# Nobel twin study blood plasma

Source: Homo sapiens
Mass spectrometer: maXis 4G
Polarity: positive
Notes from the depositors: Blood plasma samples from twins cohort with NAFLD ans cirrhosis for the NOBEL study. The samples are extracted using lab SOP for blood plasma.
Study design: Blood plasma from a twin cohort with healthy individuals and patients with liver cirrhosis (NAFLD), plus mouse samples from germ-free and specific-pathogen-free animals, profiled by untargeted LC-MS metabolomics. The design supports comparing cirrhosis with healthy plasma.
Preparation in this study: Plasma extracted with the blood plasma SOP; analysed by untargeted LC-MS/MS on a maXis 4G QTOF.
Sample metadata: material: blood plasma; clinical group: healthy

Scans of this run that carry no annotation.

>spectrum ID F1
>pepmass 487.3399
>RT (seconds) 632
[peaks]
191.1347   3.59
209.1163   10.87
237.1482   8.95
239.1616   50.49
240.1605   4.80
245.1520   100.00
246.1503   8.58
247.1661   26.17
263.1624   59.23
264.1672   8.77
265.1781   50.05
266.1836   7.70
273.1821   25.56
283.1884   3.73
321.2367   5.97
427.3394   4.57
485.3470   91.11
487.3425   92.82
$$$$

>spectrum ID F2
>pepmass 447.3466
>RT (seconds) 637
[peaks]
93.0705   8.94
121.0992   14.42
123.1143   12.41
147.1180   9.03
157.1022   10.13
165.0894   10.95
201.1231   9.12
279.2321   9.77
301.2281   11.22
389.3433   11.59
403.3587   21.53
411.3310   18.70
413.3446   14.97
427.3554   14.23
429.3382   13.78
431.3503   16.52
445.3348   9.40
447.3476   100.00
$$$$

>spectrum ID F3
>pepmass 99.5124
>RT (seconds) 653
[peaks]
77.9318   3.64
78.9998   16.22
79.9969   5.63
83.9979   5.46
87.0062   6.79
88.0041   29.96
89.0019   15.23
90.0020   7.12
97.0093   100.00
98.0075   14.90
$$$$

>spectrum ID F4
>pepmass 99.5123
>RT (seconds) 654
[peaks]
76.9340   8.15
78.9986   46.34
83.9967   26.68
84.9479   6.74
88.0042   30.91
89.0026   16.02
97.0096   100.00
98.0023   30.91
$$$$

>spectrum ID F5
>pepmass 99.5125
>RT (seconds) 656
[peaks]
75.9233   4.39
78.9992   25.76
83.9975   7.39
88.0059   76.27
88.0905   4.39
89.0021   11.58
92.9498   6.59
96.0916   9.58
96.9809   7.18
97.0103   100.00
97.1281   3.59
97.9588   7.78
98.0078   19.96
$$$$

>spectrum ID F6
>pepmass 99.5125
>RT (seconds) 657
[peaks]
78.9987   6.93
79.9953   13.71
85.0242   8.28
88.0038   60.84
89.0006   2.86
97.0090   100.00
97.9561   6.17
98.0074   28.47
$$$$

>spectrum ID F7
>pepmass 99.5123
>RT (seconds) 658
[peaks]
78.9990   7.29
83.9946   11.66
85.0217   8.02
88.0046   63.87
89.0008   10.64
96.9852   3.50
97.0095   100.00
98.0074   26.83
$$$$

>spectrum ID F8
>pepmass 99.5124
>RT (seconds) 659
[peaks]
78.9977   8.47
82.8688   6.39
88.0048   43.82
88.0236   6.84
89.0016   18.27
91.0236   2.38
93.0004   11.15
97.0091   100.00
97.0348   9.06
98.0075   14.71
$$$$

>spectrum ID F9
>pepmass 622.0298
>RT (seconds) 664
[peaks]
164.9587   2.50
184.0736   3.35
212.9158   3.87
228.9086   5.33
254.9267   2.44
269.9367   3.99
290.9262   2.38
351.9598   6.30
393.9774   2.38
455.9908   3.11
457.9750   4.42
477.9858   2.62
540.0112   10.54
558.0215   3.96
618.4800   5.94
619.4884   8.77
620.5048   3.50
622.0287   100.00
$$$$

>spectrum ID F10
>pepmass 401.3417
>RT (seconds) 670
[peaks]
83.0863   8.92
121.1004   9.53
137.0578   13.59
177.1268   15.42
181.0343   10.75
184.0739   10.14
189.1697   8.72
215.1415   10.75
216.0261   10.55
243.2287   9.12
272.2042   8.92
339.1854   9.12
343.3152   10.96
346.1899   9.12
383.3295   40.36
384.3336   17.24
399.3460   12.37
401.3431   100.00
$$$$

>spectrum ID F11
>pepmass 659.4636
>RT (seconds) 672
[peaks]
81.0327   23.88
115.0747   16.20
117.0910   21.88
124.9992   16.70
175.1331   28.88
184.0748   100.00
186.1235   34.55
215.1432   32.23
244.1672   27.37
313.2063   18.86
389.2551   29.88
447.2953   47.41
505.3423   29.05
506.3401   13.35
563.3816   20.70
601.4247   15.36
619.3981   13.18
621.4199   16.20
$$$$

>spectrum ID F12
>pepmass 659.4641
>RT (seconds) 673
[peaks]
81.0304   22.88
101.0988   17.21
117.0905   64.79
157.1043   21.06
157.1262   16.20
175.1317   26.32
176.1361   16.20
184.0748   100.00
186.1259   72.27
206.1404   26.51
215.1466   23.28
234.1820   17.21
244.1706   24.50
389.2503   51.22
447.2935   51.03
505.3329   64.36
563.3698   21.86
657.3087   14.58
$$$$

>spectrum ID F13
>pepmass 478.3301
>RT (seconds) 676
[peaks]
113.0590   50.85
121.1026   100.00
123.0422   37.93
131.0856   36.20
173.1319   52.56
184.0713   39.65
195.1395   37.07
265.2110   38.78
394.2615   50.85
396.7087   44.82
421.3535   37.93
424.3880   44.82
436.3106   41.38
441.3621   46.54
452.2205   37.07
457.3777   42.23
460.3867   43.09
475.3886   70.69
$$$$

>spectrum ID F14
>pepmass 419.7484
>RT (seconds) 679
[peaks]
86.0968   49.71
95.0863   17.38
124.9989   32.20
140.9835   31.20
152.9984   15.10
153.9930   12.82
155.0023   16.10
163.0161   50.44
167.0011   20.23
169.0134   15.53
179.0162   17.38
184.0741   100.00
193.0235   18.66
223.0274   14.82
229.0363   17.81
358.1663   27.78
361.1676   42.46
362.1743   15.67
$$$$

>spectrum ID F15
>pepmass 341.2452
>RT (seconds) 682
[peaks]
83.0840   7.86
123.0417   5.74
123.1177   13.60
184.0714   6.04
201.9805   5.14
212.9973   8.15
218.8766   6.95
223.0571   6.04
223.1680   8.46
248.0372   7.25
249.1655   8.46
262.0259   3.32
281.0517   8.76
284.1462   4.23
291.0886   11.78
299.3325   13.29
339.1737   8.46
341.2452   100.00
$$$$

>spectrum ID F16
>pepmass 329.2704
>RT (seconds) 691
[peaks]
77.0387   3.32
83.0799   3.66
86.0954   3.40
109.1011   3.57
121.0982   4.85
136.0032   3.57
157.9869   4.17
184.0734   100.00
185.0768   8.33
213.8821   4.34
228.2278   5.27
234.9024   3.74
236.2387   70.65
237.2426   8.00
264.2704   20.32
297.0551   9.01
312.0748   6.29
327.0930   11.14
$$$$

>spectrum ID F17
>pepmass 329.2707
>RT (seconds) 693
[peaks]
85.1007   7.75
86.0951   7.86
121.1038   5.75
125.0071   4.43
164.0692   5.86
184.0743   100.00
185.0755   7.41
225.0594   4.76
236.2371   48.00
244.8901   5.42
264.2711   14.60
283.0759   5.53
286.0813   4.87
295.1801   6.09
297.0510   11.06
298.0463   4.87
311.2797   7.75
327.1003   9.52
$$$$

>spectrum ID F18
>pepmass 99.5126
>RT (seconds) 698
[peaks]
78.9985   11.93
83.9966   7.40
88.0044   89.60
89.0008   20.34
91.9863   3.87
97.0091   100.00
98.0051   5.38
$$$$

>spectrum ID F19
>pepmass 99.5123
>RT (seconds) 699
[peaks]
78.9998   18.66
79.9938   2.35
88.0035   42.31
89.0017   10.05
97.0101   100.00
98.0046   9.01
$$$$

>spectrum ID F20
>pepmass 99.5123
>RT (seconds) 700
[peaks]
78.9991   23.73
79.0826   6.95
84.9976   7.63
88.0043   78.47
89.0004   4.92
94.8849   2.88
97.0099   100.00
98.0081   32.71
$$$$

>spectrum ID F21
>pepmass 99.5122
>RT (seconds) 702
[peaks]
78.9986   18.95
79.9987   5.55
88.0050   43.02
90.0135   1.85
97.0084   100.00
98.0073   41.60
$$$$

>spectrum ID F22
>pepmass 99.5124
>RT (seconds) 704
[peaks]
78.9999   34.86
83.9968   8.02
87.8926   6.55
88.0042   54.83
97.0099   100.00
98.0074   11.94
$$$$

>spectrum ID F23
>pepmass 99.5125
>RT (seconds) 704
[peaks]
79.0017   8.60
84.0033   9.80
88.0037   53.61
89.0002   17.80
97.0094   100.00
97.0392   7.80
98.0074   7.40
$$$$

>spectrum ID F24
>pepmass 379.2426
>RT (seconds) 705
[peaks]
86.0974   18.16
125.0033   7.68
178.1579   8.39
184.0728   100.00
185.0750   10.83
192.1711   6.20
206.1881   13.18
251.1223   20.18
252.1177   7.16
255.9864   6.03
258.0020   6.11
260.2360   8.39
275.9936   6.63
318.1764   8.21
370.2369   31.45
370.7341   10.48
371.2400   12.66
379.2416   39.48
$$$$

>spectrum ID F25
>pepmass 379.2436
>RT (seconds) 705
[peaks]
86.0974   25.83
104.1071   11.10
124.9996   16.70
140.9957   5.91
168.9975   5.60
181.0166   5.60
184.0742   100.00
222.9620   13.07
251.1272   7.06
252.1215   17.32
260.2369   15.98
275.9924   6.33
340.7138   6.12
370.2326   19.60
370.7420   17.11
371.2373   14.21
372.2472   5.71
379.2389   9.34
$$$$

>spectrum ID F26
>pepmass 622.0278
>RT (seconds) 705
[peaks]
184.0737   2.81
210.9222   3.05
243.9391   3.88
248.9172   3.83
269.9377   3.44
287.9443   3.20
298.1608   3.20
339.2470   7.70
340.2542   5.91
352.9431   3.97
393.9649   3.15
477.9909   3.30
540.0031   6.49
558.0327   4.94
618.4696   9.55
619.4948   38.04
620.4911   12.26
622.0302   100.00
$$$$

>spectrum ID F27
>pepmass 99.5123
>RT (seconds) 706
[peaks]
79.0003   4.48
83.9964   10.08
88.0051   16.10
89.0020   8.69
97.0094   100.00
98.0077   14.84
$$$$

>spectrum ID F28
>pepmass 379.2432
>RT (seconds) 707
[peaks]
86.0952   14.38
97.1022   7.26
125.0016   10.05
183.0291   7.26
184.0731   100.00
246.2207   9.89
247.0816   8.97
251.1237   10.51
256.0247   8.97
260.2362   15.61
263.1071   7.88
273.9975   9.43
276.1333   7.26
295.2159   8.34
345.7107   7.26
370.2386   19.01
371.2417   12.21
379.2483   18.08
$$$$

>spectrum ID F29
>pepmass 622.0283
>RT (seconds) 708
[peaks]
184.0738   4.87
212.9184   6.32
227.9274   4.68
247.9316   3.18
285.9507   4.68
287.9603   4.20
309.9565   3.42
331.9543   4.87
455.9798   3.62
475.9914   3.91
477.9862   3.38
540.0102   8.00
541.0119   2.89
558.0092   2.65
618.4799   10.85
619.4882   26.86
620.4979   10.80
622.0269   100.00
$$$$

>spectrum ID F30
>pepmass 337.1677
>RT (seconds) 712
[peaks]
83.0807   29.10
95.0861   40.92
146.0221   27.27
151.1427   29.10
169.0115   26.37
170.9891   29.10
171.0437   33.64
181.1627   30.91
184.0785   94.53
184.1657   42.72
201.0135   30.00
225.0392   60.01
231.0558   47.27
239.0653   36.35
284.0887   27.27
316.7013   42.72
321.3071   100.00
323.1668   27.27
$$$$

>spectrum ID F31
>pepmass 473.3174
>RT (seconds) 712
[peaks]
83.0841   3.77
117.0583   4.42
160.0676   3.77
168.0727   3.68
249.0683   50.39
250.0739   9.01
283.2513   4.51
305.0812   5.06
305.1322   67.43
306.1336   12.98
319.1250   3.68
361.1911   100.00
362.1967   16.65
363.2015   7.27
417.2551   63.87
418.2563   15.64
471.3606   18.76
473.3182   70.21
$$$$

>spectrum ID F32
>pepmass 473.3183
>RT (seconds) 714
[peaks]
147.1163   4.89
158.0620   6.93
219.0447   4.28
241.1192   4.58
249.0661   64.84
250.0674   17.21
298.1310   5.50
305.1314   46.12
306.1362   11.20
326.2833   7.84
361.1920   100.00
362.1941   26.07
363.1669   4.48
417.2001   6.31
417.2590   36.67
418.2584   15.27
471.3720   28.10
473.3213   60.06
$$$$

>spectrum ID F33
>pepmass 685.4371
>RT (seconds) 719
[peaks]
86.0956   1.47
87.0560   1.04
121.0882   0.94
124.9992   1.64
139.0380   0.92
184.0454   1.06
184.0739   47.80
185.0735   1.06
205.0772   0.94
299.1447   1.74
299.2581   0.94
385.1338   1.01
391.2033   0.97
424.2489   0.94
497.2674   1.42
527.3228   1.04
666.4543   0.87
685.4362   100.00
$$$$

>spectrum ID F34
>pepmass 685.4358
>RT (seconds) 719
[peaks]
90.0541   0.89
124.9996   3.79
184.0734   43.31
185.0762   1.94
186.0811   1.16
227.1174   1.03
278.1402   0.87
292.1610   0.89
299.0610   0.87
329.0912   0.96
337.1682   0.87
393.2991   0.89
439.2067   0.96
664.4474   1.43
665.4529   1.27
668.4349   0.85
683.4483   0.96
685.4362   100.00
$$$$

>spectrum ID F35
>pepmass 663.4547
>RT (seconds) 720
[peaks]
184.0741   17.57
233.0299   4.24
251.0457   6.13
327.0775   42.63
328.0801   9.97
329.0834   6.67
383.1413   43.51
384.1422   6.78
439.2037   40.50
440.2071   6.43
495.2634   100.00
496.2693   29.25
551.3278   22.05
552.3307   15.04
607.3939   40.80
608.3980   14.09
609.4070   5.90
663.4586   71.04
$$$$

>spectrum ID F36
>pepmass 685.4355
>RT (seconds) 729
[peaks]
86.0968   2.76
124.9991   6.47
184.0734   100.00
185.0760   3.28
685.4368   57.96
$$$$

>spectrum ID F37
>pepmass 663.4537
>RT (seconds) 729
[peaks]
184.0715   11.85
251.0480   12.24
327.0775   47.51
328.0840   7.55
383.1404   36.91
384.1382   5.95
439.2038   51.71
440.2086   13.21
495.2632   100.00
496.2715   36.67
497.2827   5.18
551.3271   33.42
552.3298   9.87
607.3885   48.44
608.3990   15.62
609.4009   4.64
660.4639   6.43
663.4492   81.35
$$$$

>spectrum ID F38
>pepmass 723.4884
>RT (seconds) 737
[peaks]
184.0739   100.00
251.0477   6.09
327.0783   23.51
328.0791   6.81
383.1400   29.69
439.2044   29.10
440.2039   6.59
495.2661   47.29
496.2707   9.64
551.3292   28.59
552.3312   11.61
607.3953   16.15
608.3952   6.95
663.4528   52.39
664.4577   28.64
665.4618   6.18
685.4355   68.46
686.4383   26.03
$$$$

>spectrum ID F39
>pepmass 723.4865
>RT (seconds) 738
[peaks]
124.9998   8.98
184.0736   100.00
327.0796   19.96
328.0826   6.57
383.1416   19.89
439.2042   28.20
440.2084   8.42
495.2663   39.60
496.2692   12.67
551.3279   26.73
552.3348   12.43
607.3890   12.89
608.3928   6.48
663.4553   69.97
664.4589   31.37
665.4592   9.12
685.4351   65.19
686.4413   26.07
$$$$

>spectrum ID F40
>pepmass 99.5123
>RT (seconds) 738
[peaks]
75.9249   6.87
88.0041   56.25
97.0087   100.00
98.0108   15.00
$$$$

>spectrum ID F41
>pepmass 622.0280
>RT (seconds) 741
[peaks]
206.9702   3.09
225.9299   3.29
227.9248   6.51
246.9176   3.35
262.2578   2.86
287.9511   3.29
289.9470   4.07
339.2536   5.00
340.2541   3.48
393.9679   6.70
415.9679   4.11
475.9907   4.37
477.9848   3.94
540.0042   12.72
558.0131   4.40
619.4945   13.40
620.4928   8.51
622.0293   100.00
$$$$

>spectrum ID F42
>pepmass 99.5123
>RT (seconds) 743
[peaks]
78.9992   54.69
79.9956   35.94
83.9959   32.81
88.0053   75.00
97.0089   100.00
98.0045   73.44
$$$$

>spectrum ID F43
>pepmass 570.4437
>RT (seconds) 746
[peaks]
81.0695   57.81
93.0690   34.77
95.0849   40.23
107.0863   65.62
119.0867   58.20
133.1084   33.20
135.1161   70.31
157.1001   32.81
158.1074   35.16
159.1152   41.02
171.1156   44.53
185.1290   46.48
195.1192   35.94
277.1939   34.38
279.2294   69.53
478.3789   52.34
567.3325   50.78
570.4468   100.00
$$$$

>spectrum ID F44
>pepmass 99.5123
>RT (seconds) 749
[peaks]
84.9938   19.85
86.9400   11.77
88.0057   100.00
89.0027   11.77
93.0602   4.04
97.0113   85.30
98.0049   20.59
$$$$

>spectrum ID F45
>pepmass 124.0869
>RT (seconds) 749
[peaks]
83.0588   1.42
124.0870   100.00
$$$$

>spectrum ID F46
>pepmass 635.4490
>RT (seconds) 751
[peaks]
117.0554   2.42
167.0642   2.42
174.1446   2.63
203.9781   2.58
253.0681   3.46
264.2871   2.58
285.0943   3.56
306.2881   5.93
353.1723   7.64
409.1822   2.73
411.2015   3.56
521.3157   7.84
522.3047   3.46
523.3300   13.37
524.3281   3.35
619.4147   3.30
633.4316   74.56
635.4508   100.00
$$$$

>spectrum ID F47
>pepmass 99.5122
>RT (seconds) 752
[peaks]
78.9996   11.22
88.0058   59.52
89.0014   24.15
97.0098   100.00
98.0060   38.43
$$$$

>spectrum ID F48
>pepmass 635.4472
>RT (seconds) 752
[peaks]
91.0557   2.87
167.1805   3.05
195.1387   2.81
213.0453   2.87
267.0859   3.12
285.0940   4.11
306.2856   7.67
335.1539   2.87
409.1737   3.24
411.2197   2.99
503.2944   5.24
521.3123   13.90
522.3203   6.92
523.3251   7.23
603.4329   3.80
632.4947   2.93
633.4354   75.20
635.4490   100.00
$$$$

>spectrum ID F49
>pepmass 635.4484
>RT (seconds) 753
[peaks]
199.0247   7.60
241.1529   5.77
267.1152   6.42
277.2249   6.03
279.2248   6.16
281.2509   6.03
355.1574   7.86
384.7458   6.16
409.1772   7.34
410.1862   10.75
505.3171   11.27
521.3060   14.03
522.3184   12.32
523.3226   25.68
573.4717   5.90
632.4963   7.21
633.4305   91.50
635.4438   100.00
$$$$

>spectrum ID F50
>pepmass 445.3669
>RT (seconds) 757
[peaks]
109.0634   23.22
109.0978   28.91
137.0584   39.82
139.0752   25.59
179.1026   27.03
184.0750   28.44
189.1309   29.39
193.0797   26.54
221.1610   37.45
277.2207   49.76
311.0939   22.75
333.2809   22.75
399.3613   27.03
403.3551   29.39
421.7722   22.28
427.3561   29.86
443.2904   24.65
445.3625   100.00
$$$$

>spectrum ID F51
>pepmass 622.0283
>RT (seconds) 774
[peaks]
125.9900   3.07
227.9286   4.21
245.9384   4.71
246.9230   2.89
269.9342   6.90
285.9481   2.89
289.9438   3.64
351.9628   3.21
393.9669   4.28
413.9766   3.09
475.9939   3.69
477.9908   4.16
540.0066   16.27
541.0034   5.13
558.0123   4.26
619.4914   10.12
620.4954   7.37
622.0289   100.00
$$$$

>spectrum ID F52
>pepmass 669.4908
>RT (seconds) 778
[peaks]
121.1032   3.03
143.0839   5.18
170.9964   3.72
175.9620   3.46
183.0909   3.37
184.0765   4.41
198.0850   4.24
211.1048   3.54
225.0477   4.50
235.1299   4.41
238.2626   3.46
301.1645   3.03
354.3704   3.54
371.1065   5.36
444.7383   3.28
489.3282   3.03
667.4222   4.75
669.4913   100.00
$$$$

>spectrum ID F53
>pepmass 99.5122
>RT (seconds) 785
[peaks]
78.9993   28.27
88.0041   100.00
97.0031   36.55
98.0083   24.13
$$$$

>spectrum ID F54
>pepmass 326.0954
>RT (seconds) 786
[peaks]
109.1018   2.92
238.1158   2.75
242.0476   2.92
243.8911   4.97
261.8936   4.29
262.9093   2.92
267.0511   3.83
268.0549   13.83
269.0553   3.32
285.0749   7.60
286.0750   3.60
296.0480   35.67
297.0497   11.55
311.0757   47.46
312.0800   4.35
313.0514   4.12
324.2759   2.80
326.0970   100.00
$$$$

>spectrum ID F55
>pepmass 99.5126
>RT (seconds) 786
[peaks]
79.9991   14.62
88.0050   75.88
89.0010   49.02
97.0079   100.00
$$$$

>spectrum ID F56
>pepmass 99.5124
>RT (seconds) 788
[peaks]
78.9972   9.21
84.9432   19.74
88.0052   90.77
89.0038   25.66
97.0095   100.00
97.9977   25.66
$$$$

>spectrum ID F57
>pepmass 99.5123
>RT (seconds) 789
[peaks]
78.9981   25.90
79.0636   13.67
88.0032   47.85
89.0034   36.33
92.9462   12.95
93.0014   14.39
93.9993   15.83
97.0084   100.00
$$$$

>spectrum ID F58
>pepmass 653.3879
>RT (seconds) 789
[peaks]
113.0727   4.51
123.0409   9.21
124.9977   6.58
133.1032   6.11
155.0367   3.95
184.0653   4.61
216.1006   3.76
236.2396   9.87
246.0741   4.61
264.2698   13.54
282.2752   6.39
337.1452   3.76
419.1853   4.70
430.3373   4.79
634.5749   5.45
635.5815   7.33
651.5192   5.55
653.3878   100.00
$$$$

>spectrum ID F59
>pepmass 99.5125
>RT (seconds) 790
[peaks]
78.9990   6.94
88.0048   82.47
89.0041   16.74
89.0246   6.73
91.8865   3.27
93.9980   5.71
97.0095   100.00
98.0083   46.53
$$$$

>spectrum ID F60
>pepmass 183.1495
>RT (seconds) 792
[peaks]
76.9554   7.94
114.9574   49.71
123.0799   9.12
126.9665   4.12
127.0193   7.35
139.9900   10.88
141.0597   12.65
143.9619   21.77
156.1361   100.00
157.1404   20.59
161.9661   15.30
167.0177   7.06
177.9616   7.35
179.9839   18.24
$$$$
